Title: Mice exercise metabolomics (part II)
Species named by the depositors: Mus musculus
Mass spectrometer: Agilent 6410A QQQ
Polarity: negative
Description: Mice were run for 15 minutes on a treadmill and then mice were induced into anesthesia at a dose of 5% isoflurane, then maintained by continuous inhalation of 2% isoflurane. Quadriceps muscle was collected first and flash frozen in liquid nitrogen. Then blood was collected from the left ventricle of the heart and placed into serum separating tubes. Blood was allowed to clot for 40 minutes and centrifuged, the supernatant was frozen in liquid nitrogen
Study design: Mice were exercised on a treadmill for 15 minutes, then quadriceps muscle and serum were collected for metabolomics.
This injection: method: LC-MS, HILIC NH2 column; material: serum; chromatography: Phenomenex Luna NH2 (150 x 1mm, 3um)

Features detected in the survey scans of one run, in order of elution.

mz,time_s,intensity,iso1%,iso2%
339.037,867,1.6e3,-,-
157.125,867,1.5e3,-,-
219.850,867,1.1e3,-,-
314.911,867,9.4e2,-,-
171.142,869,1.2e3,-,-
59.017,869,9.4e2,-,-
311.908,869,8.4e2,-,-
444.240,869,8.0e2,-,-
159.848,870,1.7e3,-,-
274.053,870,1.4e3,-,-
173.960,870,1.0e3,-,-
311.914,870,9.8e2,-,-
661.373,870,8.1e2,-,-
312.913,871,2.0e3,-,-
433.300,871,1.2e3,-,-
299.824,871,1.2e3,-,-
327.021,871,1.2e3,-,-
209.070,871,8.8e2,-,-
208.074,871,8.7e2,-,-
195.036,872,1.5e3,-,-
250.984,872,1.4e3,-,-
501.265,872,1.2e3,50,-
314.906,872,7.9e2,-,-
261.059,873,1.8e3,-,-
174.835,873,8.4e2,-,-
221.845,873,7.8e2,-,-
259.818,873,7.6e2,-,-
176.049,874,1.8e3,-,-
396.871,874,7.3e2,-,-
330.923,876,1.4e3,-,-
461.272,876,1.1e3,-,-
314.914,876,8.1e2,-,-
257.823,877,1.8e3,-,-
143.111,877,1.4e3,-,-
172.840,877,1.3e3,-,-
345.095,877,9.9e2,-,-
257.929,877,9.5e2,-,-
274.886,877,7.4e2,-,-
164.840,878,1.5e3,-,-
274.057,878,1.2e3,-,-
132.874,878,9.8e2,-,-
136.897,878,9.4e2,-,-
263.063,878,9.0e2,-,-
169.836,878,7.5e2,-,-
341.034,878,7.4e2,-,-
297.829,879,1.6e3,-,-
163.844,879,7.4e2,-,-
635.362,880,1.2e3,-,-
285.102,881,1.3e3,-,-
248.049,881,1.1e3,-,-
444.246,881,9.1e2,-,-
198.957,882,9.0e2,-,-
489.281,883,1.6e3,-,-
505.279,883,8.6e2,48,-
433.298,884,1.8e3,28,-
330.921,885,1.5e3,-,-
174.959,885,1.5e3,-,-
297.824,885,1.4e3,-,-
132.871,886,1.2e3,-,-
168.839,886,9.9e2,-,-
488.289,886,9.5e2,-,-
470.261,887,7.7e2,-,-
255.826,888,1.9e3,-,-
164.838,888,1.1e3,-,-
208.072,888,9.6e2,-,-
272.887,889,1.3e3,-,-
161.845,890,1.9e3,-,-
172.837,890,1.3e3,-,-
211.935,890,1.2e3,-,-
396.868,890,1.2e3,-,-
115.078,890,8.9e2,-,-
297.828,891,1.5e3,-,-
121.033,891,9.3e2,-,-
196.907,892,1.5e3,-,-
515.282,892,8.0e2,-,-
268.904,893,1.8e3,-,-
176.048,893,1.6e3,-,-
274.056,893,1.3e3,-,-
477.266,893,7.8e2,-,-
227.206,893,7.2e2,-,-
488.288,894,1.1e3,-,-
227.204,894,8.3e2,-,-
581.367,894,7.2e2,-,-
255.827,896,2.0e3,-,-
257.927,896,9.1e2,-,-
155.949,896,8.6e2,-,-
173.961,897,1.2e3,-,-
444.240,897,7.6e2,-,-
168.842,897,7.3e2,-,-
157.126,898,1.8e3,-,-
449.294,899,8.6e2,-,-
164.843,900,1.1e3,-,-
170.838,900,1.0e3,-,-
444.246,900,7.6e2,-,-
171.141,901,1.0e3,-,-
311.906,901,9.7e2,-,-
208.075,904,1.0e3,-,-
171.144,904,9.8e2,-,-
283.273,905,2.1e3,-,-
157.130,905,1.7e3,-,-
